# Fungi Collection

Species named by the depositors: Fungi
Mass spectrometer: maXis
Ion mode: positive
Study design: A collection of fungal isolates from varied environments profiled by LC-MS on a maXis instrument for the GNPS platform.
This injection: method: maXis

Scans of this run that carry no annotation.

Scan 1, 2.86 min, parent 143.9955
HIGH, over 40%: 103.9574 131.9619
MID, 10 to 40%: 121.9662
LOW, up to 10%: 103.6261

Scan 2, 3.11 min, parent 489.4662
HIGH, over 40%: 227.2011 237.2008 410.8363 413.2391 413.2737 414.2786 440.7950 452.2654 464.8764 470.3004 487.4473
MID, 10 to 40%: 446.8539 447.4070 471.2717

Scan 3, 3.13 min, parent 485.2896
HIGH, over 40%: 337.2460 412.2785 485.2951
MID, 10 to 40%: 158.0834 199.1569 209.1186 211.1455 213.1622 225.1647 227.1494 243.1822 263.1755 290.1794 295.2126 319.2287 319.2401 320.2178 338.2505 358.2461 413.2669 430.2746 430.2953 431.3003 432.2754 448.3040 449.2862 449.3275 464.8572 466.3166 467.3257 470.2761 476.2797 476.7729 476.7940
LOW, up to 10%: 210.1433 241.1429

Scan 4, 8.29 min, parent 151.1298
HIGH, over 40%: 135.1048
MID, 10 to 40%: 120.0826 134.0978 136.0939 136.1104 151.1314
LOW, up to 10%: 105.0566 121.0848

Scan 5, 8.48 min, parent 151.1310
HIGH, over 40%: 135.1045
MID, 10 to 40%: 134.0955 151.1328
LOW, up to 10%: 120.0813 121.0770 136.1066

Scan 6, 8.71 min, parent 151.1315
HIGH, over 40%: 135.1058
MID, 10 to 40%: 106.0676 120.0803 134.0972 136.1060 151.1313
LOW, up to 10%: 118.0652 121.0762 148.1142

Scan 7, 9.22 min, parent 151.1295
HIGH, over 40%: 135.1027
MID, 10 to 40%: 120.0797 134.0960 136.1036 151.1296
LOW, up to 10%: 106.0640 121.0857 122.0935 148.1224

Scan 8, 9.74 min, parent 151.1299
HIGH, over 40%: 135.1036
MID, 10 to 40%: 120.0801 134.0938 151.1277
LOW, up to 10%: 91.0531 107.9554 121.0814 134.9520 136.1060

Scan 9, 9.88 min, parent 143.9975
HIGH, over 40%: 103.9558 121.9662 131.9628
MID, 10 to 40%: 132.9720
LOW, up to 10%: 104.0111 105.9541 122.9719 133.9618

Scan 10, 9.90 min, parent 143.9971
HIGH, over 40%: 103.9558 121.9660 131.9627
LOW, up to 10%: 100.9622 104.0156

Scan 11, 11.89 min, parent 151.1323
HIGH, over 40%: 135.1035
MID, 10 to 40%: 120.0785 134.0981 136.1079 151.1315
LOW, up to 10%: 106.0642
